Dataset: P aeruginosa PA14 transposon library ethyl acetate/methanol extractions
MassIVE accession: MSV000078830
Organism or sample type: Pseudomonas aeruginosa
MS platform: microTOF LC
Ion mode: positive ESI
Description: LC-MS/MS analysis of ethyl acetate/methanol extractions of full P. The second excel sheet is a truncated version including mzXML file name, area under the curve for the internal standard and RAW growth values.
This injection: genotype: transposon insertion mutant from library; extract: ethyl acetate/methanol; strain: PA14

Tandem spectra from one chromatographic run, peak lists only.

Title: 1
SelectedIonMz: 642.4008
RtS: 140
M/Z	I (%)
525.263	10
474.236	15
473.242	18
472.243	80
456.231	17
455.217	14
375.189	16
357.182	20
356.167	17
355.167	46
328.175	9
310.142	13
240.106	21
229.128	15
228.138	12
227.122	11
226.125	100
223.054	9
198.129	15
143.124	42
115.095	16
70.067	9

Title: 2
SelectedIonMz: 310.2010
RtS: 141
M/Z	I (%)
301.169	11
300.175	15
252.153	10
244.172	100
226.159	16
218.140	23
217.137	41
215.241	10
209.123	13
202.149	11
199.142	12
171.115	10
163.082	10
147.119	41
130.095	53
124.083	9
121.089	15
120.086	19
104.058	26
85.073	11
84.087	15
70.070	68

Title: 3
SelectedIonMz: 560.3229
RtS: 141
M/Z	I (%)
473.225	4
413.245	6
393.192	5
392.187	11
360.199	8
316.172	10
272.140	4
263.142	13
247.124	4
246.127	6
245.119	100
244.134	5
234.129	4
217.139	9
213.160	8
185.168	9
170.109	7
169.102	27
141.106	11
132.111	4
120.088	4
103.062	4

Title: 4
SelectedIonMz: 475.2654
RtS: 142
M/Z	I (%)
419.464	3
318.835	3
293.161	3
279.017	3
240.094	3
232.112	3
230.163	11
229.161	100
220.080	5
219.080	18
211.091	5
188.092	3
183.150	10
174.071	3
171.080	21
159.066	5
155.083	2
154.069	5
153.067	8
126.064	2
86.100	3
70.071	13

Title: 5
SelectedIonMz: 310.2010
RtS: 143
M/Z	I (%)
300.175	12
245.170	17
244.170	100
227.151	5
226.160	24
218.134	5
217.139	40
211.095	7
201.108	6
191.067	5
187.140	5
181.102	6
147.118	29
135.043	6
130.091	24
129.107	9
125.077	6
120.086	25
104.060	15
85.086	5
84.085	10
70.069	30

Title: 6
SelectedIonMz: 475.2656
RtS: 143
M/Z	I (%)
378.189	2
333.023	1
261.149	1
230.165	13
230.054	2
229.159	100
221.085	3
220.082	3
219.086	22
211.035	1
198.073	1
183.150	4
182.054	1
174.063	1
172.081	1
171.082	22
159.064	3
153.074	2
148.860	2
132.104	2
104.060	3
70.071	13

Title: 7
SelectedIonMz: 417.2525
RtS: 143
M/Z	I (%)
408.029	6
366.170	6
363.686	7
333.023	5
301.194	5
285.130	5
276.148	8
251.152	5
237.091	5
233.084	7
217.147	6
201.133	7
197.088	6
157.098	5
156.090	11
155.086	100
127.093	36
121.083	7
120.087	5
116.074	14
114.062	5
85.045	5

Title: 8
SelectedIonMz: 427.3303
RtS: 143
M/Z	I (%)
328.224	7
241.152	4
229.159	8
216.145	16
215.143	100
213.111	4
212.150	9
211.150	17
197.132	23
186.165	5
185.166	24
184.155	9
183.154	20
170.146	6
169.138	28
167.156	5
157.178	4
132.104	4
116.073	8
86.100	13
72.084	8
70.068	20

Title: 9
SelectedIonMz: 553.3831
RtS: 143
M/Z	I (%)
441.271	6
440.256	27
343.200	13
326.179	8
325.192	14
309.149	23
307.172	5
267.137	13
263.141	7
239.136	7
230.156	10
229.160	100
213.117	10
212.109	26
211.151	13
195.101	6
184.112	11
183.153	18
181.138	9
169.136	5
167.084	9
147.092	5

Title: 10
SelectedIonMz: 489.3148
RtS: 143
M/Z	I (%)
462.869	9
376.186	12
374.193	9
280.131	11
279.142	33
263.143	20
262.126	10
261.129	60
245.131	8
234.141	9
233.131	100
229.158	14
212.149	12
211.155	77
201.133	8
184.156	11
183.155	56
155.123	9
146.066	8
136.081	52
116.079	17
86.100	13

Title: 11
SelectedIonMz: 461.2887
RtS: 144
M/Z	I (%)
374.153	4
360.199	20
356.056	6
352.181	6
264.145	7
263.145	19
246.917	5
233.103	8
230.166	5
229.159	100
207.100	4
205.108	18
198.136	5
195.124	5
185.071	5
183.168	7
169.140	8
167.119	5
166.091	5
157.104	36
74.063	5
70.068	7

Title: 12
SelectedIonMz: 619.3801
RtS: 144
M/Z	I (%)
490.307	17
488.291	36
473.891	10
415.206	10
391.242	11
377.180	11
376.186	23
358.167	16
245.163	17
244.170	100
229.104	29
226.152	11
215.082	11
213.124	13
211.146	10
185.175	10
173.122	10
158.002	10
141.147	10
116.073	10
104.056	16
70.070	16

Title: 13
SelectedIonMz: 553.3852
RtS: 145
M/Z	I (%)
441.259	5
440.253	18
405.215	3
343.199	11
326.185	9
325.190	15
309.150	15
308.165	5
307.183	4
267.141	6
264.144	3
239.141	4
230.160	9
229.158	100
212.106	23
211.149	20
210.166	4
195.078	8
184.111	6
183.153	11
167.083	10
86.101	6

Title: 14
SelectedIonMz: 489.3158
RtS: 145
M/Z	I (%)
377.192	9
376.191	13
374.211	8
343.834	5
326.207	4
280.141	5
279.137	34
263.150	14
262.124	5
261.129	55
245.129	6
234.130	7
233.133	100
230.164	6
229.153	7
217.138	5
211.146	62
184.155	7
183.153	39
136.079	22
116.075	15
70.073	6

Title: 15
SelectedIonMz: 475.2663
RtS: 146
M/Z	I (%)
348.150	7
296.159	9
280.104	10
277.125	8
266.148	9
257.096	8
247.087	6
246.166	7
245.136	7
244.180	12
231.151	7
230.156	24
229.162	100
227.109	6
220.084	7
219.083	30
185.166	7
183.156	8
172.075	9
171.079	15
155.091	7
70.070	9

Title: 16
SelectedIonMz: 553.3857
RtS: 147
M/Z	I (%)
441.248	7
440.251	15
343.201	10
326.187	5
325.192	16
310.156	7
309.155	15
308.171	5
307.178	4
292.129	5
267.140	8
239.142	6
230.162	10
229.158	100
213.105	5
212.108	33
211.152	14
195.089	5
184.111	7
183.156	18
167.086	7
70.067	4

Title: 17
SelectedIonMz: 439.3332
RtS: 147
M/Z	I (%)
327.215	12
326.213	54
308.210	2
266.108	2
260.124	3
255.160	3
247.187	2
233.103	2
230.164	14
229.159	100
211.149	20
197.164	4
195.119	3
183.154	23
167.120	3
166.050	2
155.154	2
148.153	3
126.064	2
98.063	12
86.100	6
70.070	16

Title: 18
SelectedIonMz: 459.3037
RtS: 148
M/Z	I (%)
385.219	5
364.220	6
361.190	11
360.192	84
348.186	17
307.152	7
282.167	6
264.148	22
263.145	100
251.131	9
229.157	18
226.168	5
211.100	6
203.101	6
197.134	22
195.115	10
169.138	31
167.119	4
153.105	7
151.124	6
127.082	7
98.063	5

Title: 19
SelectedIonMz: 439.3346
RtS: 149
M/Z	I (%)
402.178	2
336.089	2
327.209	10
326.211	74
284.151	1
235.112	1
231.161	2
230.163	21
229.160	100
212.154	2
211.148	24
195.115	4
184.162	4
183.153	27
168.159	1
167.125	2
162.066	2
126.062	2
116.072	3
98.063	7
86.102	9
70.067	8

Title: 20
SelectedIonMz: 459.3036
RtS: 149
M/Z	I (%)
362.204	9
361.192	9
360.197	58
348.194	12
340.085	5
264.152	23
263.143	100
230.154	6
197.133	23
195.121	17
184.135	7
170.140	9
169.139	30
166.093	7
157.078	6
154.156	6
141.147	6
139.177	6
126.059	6
120.082	6
86.100	5
72.081	5

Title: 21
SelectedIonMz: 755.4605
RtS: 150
M/Z	I (%)
738.372	4
527.250	7
442.258	6
441.256	20
440.256	82
413.206	4
397.132	7
343.205	11
326.166	4
325.190	5
316.159	6
309.156	9
292.136	4
230.159	10
229.160	100
226.123	7
213.116	4
212.107	61
203.070	6
184.107	9
167.085	7
86.100	5

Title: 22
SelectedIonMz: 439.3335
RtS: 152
M/Z	I (%)
345.147	2
327.216	10
326.213	58
315.021	2
230.160	8
229.159	100
212.156	4
211.149	41
197.132	3
195.114	3
186.182	2
184.163	6
183.155	46
167.154	2
155.162	2
140.141	2
132.103	2
126.064	2
116.079	7
98.063	6
86.099	12
70.071	9

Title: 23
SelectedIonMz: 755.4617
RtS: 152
M/Z	I (%)
510.216	8
442.262	4
441.257	25
440.254	77
423.220	7
413.205	13
397.143	4
354.165	4
343.202	4
316.157	8
309.152	5
298.149	5
267.135	5
230.159	12
229.159	100
213.111	7
212.108	64
195.079	5
184.114	6
167.087	8
86.100	4
70.070	4

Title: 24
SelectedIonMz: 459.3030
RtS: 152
M/Z	I (%)
393.077	5
361.198	8
360.196	74
348.187	11
304.933	5
300.154	8
283.099	5
265.150	5
264.152	12
263.142	100
235.112	5
218.102	5
213.114	6
200.150	5
197.135	15
196.068	5
195.121	12
186.043	5
182.082	5
169.139	13
98.063	8
70.070	15

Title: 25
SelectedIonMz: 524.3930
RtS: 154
M/Z	I (%)
334.722	6
331.082	6
326.210	6
313.210	6
312.193	17
310.214	23
305.133	9
300.143	6
235.161	8
229.159	10
215.143	13
213.165	23
199.133	6
198.138	10
197.132	100
192.081	6
185.172	20
170.144	7
169.138	87
116.074	15
86.099	15
70.070	7

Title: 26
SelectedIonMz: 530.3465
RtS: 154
M/Z	I (%)
486.208	11
419.176	10
383.240	24
376.226	10
373.191	9
356.680	10
303.143	7
286.180	11
284.155	8
245.135	35
240.212	8
230.164	24
229.160	100
225.114	10
217.138	30
213.095	10
198.091	8
183.167	7
156.092	8
155.083	24
127.089	14
70.070	14

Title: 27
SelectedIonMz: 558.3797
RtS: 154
M/Z	I (%)
554.120	11
397.106	12
362.197	13
361.206	23
360.196	82
327.289	15
326.209	22
295.118	22
263.144	100
231.151	10
229.156	22
226.120	10
217.096	18
215.138	11
213.119	16
212.104	21
211.090	16
197.144	10
171.153	19
132.103	11
86.106	11
84.084	11

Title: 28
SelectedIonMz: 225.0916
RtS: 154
M/Z	I (%)
223.187	6
209.141	11
209.067	5
208.063	10
207.060	36
197.078	23
182.160	6
180.073	12
179.063	100
171.064	14
170.065	9
159.077	8
153.057	10
152.054	17
142.072	6
130.060	6
128.054	5
124.004	7

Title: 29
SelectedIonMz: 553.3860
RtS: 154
M/Z	I (%)
440.263	7
415.894	13
397.170	9
360.197	7
328.183	7
327.220	18
326.212	100
325.193	8
282.188	6
279.336	8
264.134	8
229.160	67
228.135	7
211.146	29
200.139	16
185.183	7
185.083	10
183.151	10
181.069	9
171.156	6
160.100	9
116.072	9

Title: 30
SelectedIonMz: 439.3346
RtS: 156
M/Z	I (%)
421.296	2
327.218	7
326.210	20
325.238	2
324.232	8
230.164	2
229.161	53
213.143	2
212.150	10
211.150	100
184.156	11
183.155	99
168.159	1
127.060	1
126.061	3
117.079	2
116.077	11
112.076	1
98.064	6
87.103	1
86.101	21
70.071	8
